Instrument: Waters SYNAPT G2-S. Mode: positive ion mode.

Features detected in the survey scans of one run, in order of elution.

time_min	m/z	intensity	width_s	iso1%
8.48	730.492	4.9e2	4	38
8.48	645.455	4.1e2	7	-
8.48	454.373	3.7e2	5	-
8.48	179.064	2.5e2	52	-
8.48	335.170	2.5e2	9	-
8.48	451.362	2.2e2	7	-
8.50	643.448	5.2e2	6	-
8.50	686.469	4.8e2	6	-
8.50	598.413	4.7e2	5	-
8.50	451.174	2.3e2	7	-
8.50	424.363	2.3e2	15	-
8.50	291.141	2.3e2	31	-
8.50	418.261	1.9e2	13	-
8.52	329.187	7.0e2	7	-
8.52	642.443	6.7e2	5	-
8.52	291.231	6.1e2	9	-
8.52	269.249	5.9e2	6	-
8.52	170.097	2.7e2	30	-
8.52	273.220	2.6e2	13	-
8.52	438.351	2.1e2	5	-
8.52	622.361	1.8e2	12	-
8.52	301.286	1.5e2	7	-
8.54	375.251	1.6e3	6	30
8.54	347.198	8.4e2	4	-
8.54	485.347	8.1e2	5	27
8.54	342.374	7.6e2	3	-
8.54	529.374	4.6e2	4	-
8.54	372.345	4.1e2	10	-
8.54	414.321	3.9e2	5	-
8.54	315.180	3.8e2	4	-
8.54	599.421	3.7e2	9	-
8.54	370.296	3.7e2	4	-
8.54	554.390	3.5e2	5	-
8.54	463.300	2.4e2	10	-
8.54	165.113	1.3e2	9	-
8.55	397.294	1.3e3	4	-
8.55	441.321	1.1e3	4	-
8.55	271.153	7.6e2	4	-
8.55	391.224	6.7e2	7	-
8.55	423.216	1.8e2	14	-
8.57	617.430	4.6e2	5	-
8.57	240.269	2.6e2	17	-
8.57	286.312	2.5e2	30	-
8.57	813.453	2.3e2	19	-
8.57	726.504	2.0e2	8	-
8.57	166.098	1.8e2	7	-
8.57	233.077	1.4e2	10	-
8.59	282.279	1.3e3	7	-
8.59	506.315	3.7e2	7	-
8.59	327.201	1.5e2	8	-
8.60	309.204	1.4e3	5	-
8.60	556.452	4.3e2	11	-
8.60	334.339	3.2e2	19	-
8.60	250.179	2.4e2	9	-
8.60	192.159	2.2e2	11	-
8.60	551.632	2.1e2	12	-
8.60	163.097	1.4e2	22	-
8.60	496.349	1.4e2	9	-
8.63	379.225	1.2e3	6	27
8.63	551.346	5.7e2	7	-
8.63	369.348	5.0e2	10	-
8.63	485.353	3.8e2	6	-
8.63	627.428	2.9e2	21	-
8.63	230.140	2.8e2	8	-
8.63	733.518	2.5e2	12	-
8.63	811.430	2.4e2	38	-
8.63	465.339	2.3e2	7	-
8.63	321.218	2.0e2	16	-
8.63	558.402	1.7e2	11	-
8.63	351.261	1.7e2	8	-
8.63	135.117	1.7e2	9	-
8.65	366.241	8.7e2	7	-
8.65	415.187	4.2e2	6	-
8.65	315.229	3.6e2	12	-
8.65	646.463	1.9e2	19	-
8.67	395.168	2.9e2	5	-
8.67	638.608	2.7e2	18	-
8.67	834.619	2.6e2	9	-
8.67	655.486	2.3e2	4	-
8.67	397.269	2.2e2	5	-
8.67	602.436	1.8e2	12	-
8.67	379.192	1.8e2	14	-
8.68	776.572	1.7e3	3	-
8.68	820.608	5.9e2	9	-
8.68	285.334	2.2e2	21	-
8.68	174.127	1.7e2	11	-
8.68	864.593	1.6e2	5	-
8.68	700.517	1.5e2	7	-
8.70	228.233	1.4e3	5	-
8.70	659.518	5.3e2	5	-
8.70	354.287	4.5e2	4	-
8.70	669.509	4.0e2	7	-
8.70	254.250	3.0e2	6	-
8.70	537.360	2.1e2	11	-
8.70	726.535	2.0e2	9	-
8.70	461.836	2.0e2	13	-
8.72	703.538	4.8e2	9	-
8.72	422.358	4.0e2	11	-
8.72	462.287	3.4e2	13	-
8.72	418.266	2.6e2	13	-
8.72	614.448	2.3e2	9	-
8.72	794.629	2.1e2	6	-
8.72	378.264	2.0e2	10	-
8.72	514.374	1.9e2	5	-
8.72	540.377	1.9e2	6	-
8.72	972.473	1.8e2	9	-
8.72	149.074	1.8e2	8	-
8.72	652.412	1.5e2	14	-
8.74	383.363	1.1e3	5	-
8.74	305.245	9.0e2	13	-
8.74	776.541	5.9e2	13	62
8.74	439.241	2.6e2	7	-
8.74	534.308	2.1e2	11	-
8.75	444.404	1.0e3	5	-
8.75	144.982	3.2e2	15	-
8.75	513.385	3.0e2	11	-
8.75	166.097	2.4e2	6	-
8.75	399.273	2.2e2	7	-
8.75	782.594	2.1e2	11	-
8.77	737.263	1.6e3	5	24
8.77	333.299	5.2e2	7	-
8.77	439.382	4.3e2	15	-
8.77	834.608	3.6e2	10	38
8.77	343.074	3.3e2	12	-
8.77	553.429	3.0e2	12	-
8.77	540.414	2.6e2	6	-
8.77	686.466	2.4e2	9	-
8.77	466.379	2.2e2	9	-
8.77	578.338	1.9e2	20	-
8.79	239.149	8.6e2	5	-
8.79	574.393	8.2e2	4	-
8.79	311.126	6.5e2	12	-
8.79	495.355	4.8e2	8	-
8.79	537.354	3.6e2	16	-
8.79	716.333	3.4e2	4	-
8.79	358.366	3.1e2	16	-
8.79	443.335	3.1e2	12	-
8.79	435.197	3.0e2	8	-
8.79	503.332	2.9e2	8	-
8.79	327.200	2.5e2	6	-
8.79	551.625	2.4e2	14	-
8.79	227.127	2.1e2	10	-
8.79	656.494	2.0e2	10	-
8.80	530.367	8.5e2	5	-
8.80	814.578	6.6e2	13	-
8.80	790.594	4.0e2	16	-
8.80	399.310	3.6e2	8	-
8.80	821.642	3.4e2	10	-
8.80	816.571	3.0e2	10	-
8.80	393.297	2.6e2	21	-
8.80	658.473	2.5e2	10	-
8.80	413.234	2.3e2	22	-
8.80	613.063	1.9e2	6	-
8.80	507.319	1.6e2	9	-
8.82	413.266	6.0e2	17	-
8.82	327.100	4.9e2	9	-
8.82	659.511	4.7e2	19	-
8.82	742.530	1.8e2	7	-
8.82	125.082	1.7e2	29	-
8.84	132.102	3.6e2	10	-
8.84	268.263	3.3e2	20	-
8.84	572.464	2.1e2	7	-
8.84	329.207	2.1e2	6	-
8.84	826.625	2.0e2	7	-
8.84	628.427	2.0e2	7	-
8.86	367.246	1.2e3	3	-
8.86	549.415	7.1e2	4	-
8.86	838.657	4.4e2	9	-
8.86	383.220	4.4e2	7	-
8.86	459.307	2.6e2	12	-
8.86	379.196	2.5e2	10	-
8.86	602.430	2.3e2	14	-
8.86	561.227	1.5e2	11	-
8.87	842.581	5.9e2	8	-
8.87	556.445	4.9e2	6	-
8.87	591.210	3.9e2	16	-
8.87	621.368	3.3e2	12	-
8.87	250.176	3.2e2	17	-
8.87	394.353	3.0e2	13	-
8.87	595.369	1.6e2	12	-
8.90	427.246	1.3e3	6	-
8.90	443.218	1.2e3	6	-
8.90	754.528	1.0e3	5	-
8.90	445.233	9.6e2	6	-
8.90	798.556	8.7e2	8	-
8.90	398.289	4.6e2	4	-
8.90	422.353	3.7e2	14	-
8.90	551.338	3.0e2	15	-
8.90	703.530	2.8e2	7	-
8.90	225.112	2.8e2	25	-
8.90	414.268	2.4e2	12	-
8.90	605.383	2.1e2	5	-
8.90	547.359	2.0e2	14	-
8.92	730.564	1.5e3	6	36
8.92	584.484	6.9e2	8	-
8.92	666.478	4.9e2	4	-
8.92	550.342	4.2e2	23	-
8.92	483.217	3.9e2	6	-
8.92	350.257	3.9e2	11	-
8.92	411.394	3.8e2	9	-
